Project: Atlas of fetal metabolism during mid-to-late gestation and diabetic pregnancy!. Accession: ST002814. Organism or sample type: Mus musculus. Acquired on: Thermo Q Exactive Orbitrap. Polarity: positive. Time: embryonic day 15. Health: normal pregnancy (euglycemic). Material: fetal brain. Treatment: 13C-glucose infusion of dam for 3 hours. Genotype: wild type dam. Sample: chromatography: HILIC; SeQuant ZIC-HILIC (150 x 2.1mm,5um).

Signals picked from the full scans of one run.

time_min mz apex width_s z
11.51 362.9833 6.1e4 24 -
11.51 384.9654 1.8e4 24 -
11.51 166.0969 1.1e4 229 -
11.51 277.0936 1.1e4 86 -
11.51 187.1070 6.4e3 38 -
11.57 357.2478 1.9e5 28 1
11.57 179.1278 1.6e5 14 2
11.57 185.1278 1.4e5 14 -
11.57 598.0652 1.3e5 21 1
11.57 603.0216 3.9e4 21 1
11.57 405.0075 3.3e4 21 -
11.57 604.0852 2.6e4 17 -
11.57 601.0751 2.5e4 17 -
11.57 202.6464 1.9e4 24 -
11.57 422.0340 1.6e4 17 -
11.57 625.0033 1.2e4 17 -
11.57 603.0816 9.5e3 14 -
11.57 188.0911 9.1e3 93 -
11.57 274.2725 6.8e3 62 -
11.57 139.1112 6.2e3 17 -
11.62 212.1765 5.7e4 31 -
11.62 499.0776 1.9e4 17 -
11.62 161.1198 1.7e4 21 -
11.62 161.1340 1.1e4 21 -
11.62 113.0709 7.6e3 79 -
11.62 174.1595 7.0e3 17 -
11.62 172.1091 6.0e3 28 -
11.62 150.0261 5.8e3 24 -
11.62 184.1327 5.8e3 48 -
11.62 156.9901 5.6e3 21 -
11.62 161.0916 5.3e3 17 -
11.68 523.9956 1.7e5 28 1
11.68 563.9748 4.5e4 28 1
11.68 161.1063 4.2e4 21 -
11.68 545.9781 3.2e4 28 -
11.68 161.0745 3.1e4 17 -
11.68 161.1822 2.9e4 17 -
11.68 161.1349 2.8e4 21 -
11.68 562.9914 2.5e4 28 -
11.68 205.1176 9.0e3 31 -
11.68 161.0999 8.4e3 21 -
11.68 643.9411 8.2e3 21 -
11.68 104.0742 5.3e3 38 -
11.68 188.9570 5.1e3 56 -
11.74 372.2144 1.5e5 21 1
11.74 183.1097 6.3e4 21 -
11.74 162.1250 3.2e4 24 -
11.74 144.1014 3.1e4 42 -
11.74 243.1566 2.8e4 31 -
11.74 205.0918 2.7e4 24 -
11.74 586.9912 2.5e4 28 1
11.74 217.9491 1.8e4 86 -
11.74 585.9572 1.7e4 24 -
11.74 581.0020 1.7e4 28 -
11.74 281.0859 1.3e4 17 -
11.74 218.1491 1.2e4 28 -
11.74 545.9612 1.2e4 24 -
11.74 188.1386 1.2e4 24 -
11.74 116.1069 1.1e4 45 -
11.74 223.0894 8.3e3 17 -
11.74 567.9601 7.7e3 21 -
11.74 226.1790 6.3e3 31 -
11.74 190.1309 6.2e3 21 -
11.74 306.1798 6.0e3 35 -
11.74 220.1321 5.8e3 49 -
11.74 249.1952 5.4e3 35 -
11.80 161.0718 1.8e4 24 -
11.80 239.9312 9.1e3 70 -
11.80 828.0852 7.4e3 28 -
11.85 198.9425 7.7e3 69 -
11.85 214.1792 5.5e3 38 -
11.91 164.9294 3.7e4 83 -
11.91 137.9833 2.8e4 80 -
11.91 122.0060 2.6e4 76 -
11.91 162.9284 1.6e4 66 -
11.91 254.1600 1.0e4 42 -
11.91 332.0521 1.0e4 93 -
11.91 216.0656 9.2e3 90 -
11.91 487.2113 8.1e3 14 -
11.91 165.0699 7.1e3 70 -
11.91 351.9357 6.4e3 31 -
11.91 250.9931 6.4e3 21 -
11.91 186.9112 5.9e3 21 -
11.91 183.9741 5.2e3 14 -
11.97 144.9269 2.4e4 70 -
11.97 220.9242 2.2e4 83 -
11.97 207.1331 1.8e4 31 -
11.97 223.9534 1.5e4 76 -
11.97 354.0341 1.2e4 76 -
11.97 222.9198 8.9e3 56 -
11.97 203.0519 8.5e3 49 -
11.97 96.9574 7.9e3 63 -
11.97 180.9033 7.9e3 66 -
11.97 319.1594 7.3e3 14 -
11.97 242.9060 6.0e3 56 -
11.97 184.8884 5.8e3 21 -
12.03 142.9476 8.1e4 86 -
12.03 325.1589 8.0e4 24 1
12.03 128.9532 5.1e4 80 -
12.03 261.1198 3.9e4 89 -
12.03 203.0058 2.9e4 89 -
12.03 256.0578 2.1e4 86 -
12.03 347.1405 1.8e4 24 -
12.03 202.9209 1.5e4 56 -
12.03 274.0557 1.3e4 63 -
12.03 162.9064 1.2e4 25 -
12.03 297.9592 1.1e4 59 -
12.03 291.0673 1.1e4 73 -
12.03 198.0002 8.6e3 79 -
12.03 219.9822 7.7e3 52 -
12.03 197.0078 7.5e3 31 -
12.03 375.9360 6.3e3 42 -
12.03 104.0670 6.0e3 17 -
12.03 396.9138 5.9e3 25 -
12.03 118.0817 5.5e3 14 -
12.03 280.9826 5.5e3 28 -
12.09 193.0940 5.4e4 35 -
12.09 209.0681 2.8e4 31 -
12.09 120.9720 2.3e4 63 -
12.09 186.9434 2.1e4 56 -
12.09 168.9454 2.0e4 63 -
12.09 201.9721 1.4e4 76 -
12.09 275.0897 1.3e4 80 -
12.09 273.9587 9.5e3 66 -
12.09 185.9897 8.4e3 73 -
12.09 290.0331 7.4e3 52 -
12.09 136.9493 6.9e3 52 -
12.09 226.9355 6.6e3 25 -
12.09 400.8854 6.5e3 28 -
12.09 136.0752 5.8e3 21 -
12.09 244.0323 5.6e3 52 -
12.14 203.9550 1.5e4 70 -
12.14 163.0321 1.4e4 80 -
12.14 202.0677 9.5e3 17 -
12.14 212.0326 9.0e3 76 -
12.14 274.9927 7.5e3 35 -
12.14 346.9804 6.7e3 25 -
12.14 322.9084 6.1e3 28 -
12.20 405.1975 1.1e4 83 -
12.20 216.1586 6.1e3 49 -
12.26 250.0497 9.7e4 133 -
12.26 147.0638 8.3e4 17 -
12.26 209.0739 4.6e4 17 -
12.26 231.0682 3.8e4 14 -
12.26 84.0806 3.7e4 14 -
12.26 235.0793 3.6e4 106 -
12.26 399.1425 2.9e4 126 -
12.26 289.0518 2.7e4 14 -
12.26 249.0661 2.1e4 14 -
12.26 266.0774 1.9e4 14 -
12.26 128.1067 7.2e3 73 -
12.26 271.2255 6.5e3 21 -
12.32 191.0759 2.1e5 17 -
12.32 315.1986 6.5e4 10 -
12.32 185.0679 5.7e4 13 -
12.32 251.1338 4.6e4 21 -
12.32 315.1863 4.3e4 17 -
12.32 267.1115 3.5e4 17 -
12.32 210.1077 3.5e4 17 -
12.32 423.1808 3.0e4 24 -
12.32 226.0852 3.0e4 20 -
12.32 267.0703 2.6e4 20 -
12.32 147.1679 8.6e3 28 -
12.38 147.1607 1.5e5 17 -
12.38 147.1171 1.4e5 27 -
12.38 147.0905 1.1e5 20 -
12.38 147.1254 7.6e4 24 -
12.38 147.1200 6.3e4 27 -
12.38 512.1452 6.2e4 33 -
12.38 212.1774 5.7e4 27 -
12.38 147.0871 4.9e4 27 -
12.38 147.0981 3.7e4 31 -
12.38 317.2168 3.7e4 17 -
12.38 340.1879 3.0e4 17 -
12.38 207.0911 1.8e4 37 -
12.38 636.2532 1.6e4 20 -
12.38 118.0684 1.3e4 143 -
12.38 264.1580 1.1e4 201 -
12.38 384.2191 9.8e3 67 -
12.38 118.0503 7.1e3 59 -
12.43 191.1018 1.6e5 27 1
12.43 490.1631 1.5e5 27 1
12.43 212.0594 1.4e5 60 1
12.43 212.0857 1.4e5 44 -
12.43 212.1046 1.1e5 98 -
12.43 213.0934 8.4e4 60 -
12.43 212.1355 4.7e4 44 -
12.43 204.1334 4.0e4 24 -
12.43 385.2426 3.4e4 24 -
12.43 506.1269 2.8e4 30 -
12.43 833.2084 1.8e4 20 -
12.43 260.1704 1.8e4 17 -
12.43 225.1220 1.2e4 27 -
12.43 253.1788 1.1e4 134 -
12.43 215.1628 8.9e3 508 -
12.43 157.0853 8.7e3 106 -
12.43 330.2008 8.4e3 80 -
12.49 147.1061 2.1e5 27 -
12.49 194.0439 1.2e5 20 -
12.49 322.0598 1.2e5 17 -
12.49 212.0541 1.0e5 20 -
12.49 147.1578 9.4e4 13 -
12.49 129.1018 7.3e4 27 -
12.49 679.2669 5.9e4 20 1
12.49 326.0885 5.6e4 20 1
12.49 811.2228 4.0e4 23 1
12.49 80.5180 3.3e4 20 -
12.49 546.1570 3.0e4 20 -
12.49 185.0760 2.7e4 33 -
12.49 212.1731 2.6e4 38 -
12.49 240.0490 2.4e4 14 -
12.49 176.0333 2.2e4 14 -
12.49 935.3526 2.1e4 13 -
12.49 166.0490 2.0e4 23 -
12.49 827.1947 1.7e4 17 -
12.49 84.0437 1.6e4 17 -
12.49 112.0755 1.5e4 37 -
12.49 238.1788 1.2e4 480 -
12.49 208.1901 1.1e4 269 -
12.49 274.1747 1.0e4 103 -
12.49 226.1065 1.0e4 84 -
12.49 262.1424 9.7e3 474 -
12.49 239.1478 9.5e3 487 -
12.49 394.1873 9.4e3 90 -
12.54 147.0652 2.0e5 20 1
12.54 492.1803 1.6e5 17 -
12.54 276.0700 1.6e5 20 1
12.54 212.1301 1.1e5 23 -
12.54 353.1173 1.1e5 20 -
12.54 286.0543 1.0e5 20 -
12.54 212.0127 9.7e4 14 -
12.54 986.1917 8.9e4 17 1
12.54 258.0595 8.6e4 20 -
12.54 681.0985 8.3e4 17 1
12.54 367.1330 6.9e4 20 -
12.54 533.1620 6.3e4 23 -
12.54 687.1077 6.1e4 26 1
12.54 73.9023 5.9e4 17 -
12.54 571.1180 5.6e4 23 -
12.54 130.0491 4.2e4 24 -
12.54 981.2379 3.7e4 14 -
12.54 147.1290 3.7e4 34 -
12.54 643.1429 3.0e4 17 -
12.54 621.5666 2.4e4 24 -
12.54 262.0494 2.3e4 27 -
12.54 73.3517 2.2e4 14 -
12.54 212.1216 2.1e4 33 -
12.54 87.0070 2.0e4 14 -
12.54 439.2087 1.6e4 23 -
12.54 74.0138 1.4e4 14 -
12.54 667.1029 1.2e4 14 -
12.54 171.0876 1.1e4 98 -
12.54 170.1281 1.0e4 31 -
12.54 214.1244 9.0e3 27 -
12.54 415.2092 8.3e3 163 -
12.60 123.5939 1.2e5 14 -
12.60 174.1230 6.6e4 23 -
12.60 322.0065 4.7e4 20 -
12.60 216.6308 4.2e4 23 -
12.60 401.0479 3.7e4 26 -
12.60 876.2109 2.7e4 17 -
12.60 492.1377 2.6e4 27 -
12.60 186.1229 2.6e4 50 -
12.60 212.0497 2.3e4 27 -
12.60 247.1770 2.1e4 23 -
12.60 252.1624 1.9e4 20 -
12.60 348.0706 1.7e4 20 -
12.60 344.1275 1.4e4 20 -
12.60 459.0470 1.4e4 17 -
12.60 95.0605 1.3e4 141 -
12.60 104.0427 1.3e4 191 -
12.60 432.2544 1.2e4 30 -
12.60 442.0207 1.1e4 20 -
12.60 117.1021 1.1e4 40 -
12.60 180.1011 1.1e4 115 -
12.60 422.0339 1.1e4 33 -
12.60 113.0708 9.5e3 37 -
12.66 212.0625 1.3e5 37 1
12.66 385.0708 5.9e4 30 1
12.66 276.1944 5.2e4 507 -
12.66 251.1589 4.6e4 23 -
12.66 212.1150 4.2e4 40 -
12.66 212.0735 4.1e4 47 -
12.66 229.1535 3.7e4 33 -
12.66 382.1987 3.2e4 33 -
12.66 257.1789 2.9e4 27 -
12.66 160.0749 2.6e4 37 -
12.66 490.1487 2.0e4 16 -
12.66 621.1911 1.9e4 34 -
12.66 253.1656 1.3e4 13 -
12.66 284.1954 1.1e4 43 -
12.66 201.1228 1.1e4 30 -
12.71 236.0720 2.5e4 477 -
12.71 177.1015 2.4e4 46 -
12.71 382.0127 1.9e4 26 -
12.77 366.0387 1.2e5 27 1
12.77 175.1391 5.7e4 26 -
12.77 388.0205 3.0e4 20 -
12.77 407.0526 2.3e4 30 -
12.77 423.0299 1.8e4 30 -
12.77 464.0018 1.8e4 16 -
12.77 185.0680 1.3e4 13 -
12.77 183.1010 1.0e4 364 -
12.82 191.0759 1.1e5 23 -
12.82 212.1105 2.5e4 71 -
12.82 231.0683 2.0e4 23 -
12.82 363.0446 1.7e4 20 -
12.82 125.0375 1.6e4 488 -
12.82 266.0775 1.4e4 20 -
12.82 249.0661 1.3e4 16 -
12.82 289.0520 1.3e4 16 -
12.82 124.0408 1.2e4 153 -
12.82 464.0160 1.2e4 33 -
12.82 224.1274 1.2e4 487 -
12.82 217.1787 1.1e4 282 -
12.82 128.1066 9.7e3 288 -
12.82 142.1221 9.1e3 154 -
12.82 134.0805 8.7e3 347 -
12.87 175.1098 1.8e5 16 -
12.87 175.1341 9.6e4 13 -
12.87 175.1077 7.9e4 20 -
12.87 175.1003 6.6e4 10 -
12.87 166.0638 3.0e4 425 -
12.87 209.0740 2.9e4 23 -
12.87 212.0708 2.8e4 23 -
12.87 257.1516 2.2e4 23 -
12.87 99.0554 1.1e4 149 -
12.87 229.1984 1.1e4 321 -
12.87 207.0501 9.5e3 16 -
12.87 198.1227 9.4e3 364 -
12.87 195.0642 9.2e3 374 -
12.87 365.1866 8.7e3 13 -
12.93 175.1262 2.2e5 33 -
12.93 146.1646 8.3e4 498 -
12.93 70.0650 5.5e4 33 -
12.93 178.1282 3.4e4 33 -
12.93 188.1749 2.5e4 67 -
12.93 253.0951 2.2e4 27 -
12.93 343.2046 1.2e4 13 -
12.93 200.1636 1.2e4 326 -
12.93 180.0858 9.1e3 267 -
12.93 215.0152 8.9e3 155 -
12.93 187.1071 8.3e3 88 -
12.93 187.1318 7.6e3 54 -
12.93 315.1480 7.3e3 30 -
12.93 447.3442 7.0e3 20 -
12.93 284.2934 6.6e3 74 -
12.93 100.0394 6.5e3 27 -
12.93 249.1953 6.2e3 13 -
12.99 158.0918 1.7e5 33 1
12.99 238.1137 5.9e4 30 -
12.99 371.2106 4.4e4 17 -
12.99 130.0971 2.9e4 33 -
12.99 141.1129 2.3e4 806 -
12.99 259.0742 2.0e4 27 -
12.99 235.0555 1.8e4 20 -
12.99 235.0970 1.4e4 23 -
12.99 87.0787 1.2e4 17 -
12.99 72.0811 1.1e4 26 -
12.99 330.0714 1.1e4 81 -
12.99 317.0457 1.0e4 27 -
12.99 167.0808 8.5e3 23 -
12.99 182.1168 8.4e3 51 -
12.99 174.1486 8.0e3 30 -
12.99 140.0206 7.8e3 299 -
12.99 331.0007 7.5e3 104 -
12.99 184.1327 6.9e3 323 -
12.99 118.0497 6.7e3 327 -
13.04 175.1454 2.1e5 16 1
13.04 175.1120 1.9e5 20 -
13.04 219.0818 1.4e5 30 1
13.04 175.0866 6.7e4 23 -
13.04 349.2287 6.7e4 17 -
13.04 212.1303 6.5e4 20 -
13.04 219.1077 5.9e4 27 -
13.04 175.1774 5.5e4 27 -
13.04 237.0800 3.8e4 27 -
13.04 204.1220 3.8e4 29 -
13.04 295.0762 3.7e4 23 -
13.04 254.0911 3.4e4 23 -
13.04 213.0737 2.7e4 27 -
13.04 317.0582 2.4e4 16 -
13.04 212.1384 1.9e4 20 -
13.04 179.0898 1.8e4 30 -
13.04 391.0505 1.8e4 23 -
13.04 157.1076 1.5e4 27 -
13.04 408.1865 1.4e4 23 -
13.04 393.1921 1.1e4 13 -
13.04 313.0736 1.1e4 23 -
13.04 117.0738 1.1e4 44 -
13.04 202.1064 1.1e4 288 -
13.04 74.0234 1.0e4 60 -
13.04 188.0912 9.5e3 323 -
13.04 73.0632 9.3e3 17 -
13.04 444.0289 7.6e3 27 -
13.04 237.1222 7.2e3 30 -
13.09 175.0573 2.1e5 30 1
13.09 175.0956 1.1e5 33 -
13.09 255.0963 7.4e4 37 1
13.09 277.0719 1.7e4 23 -
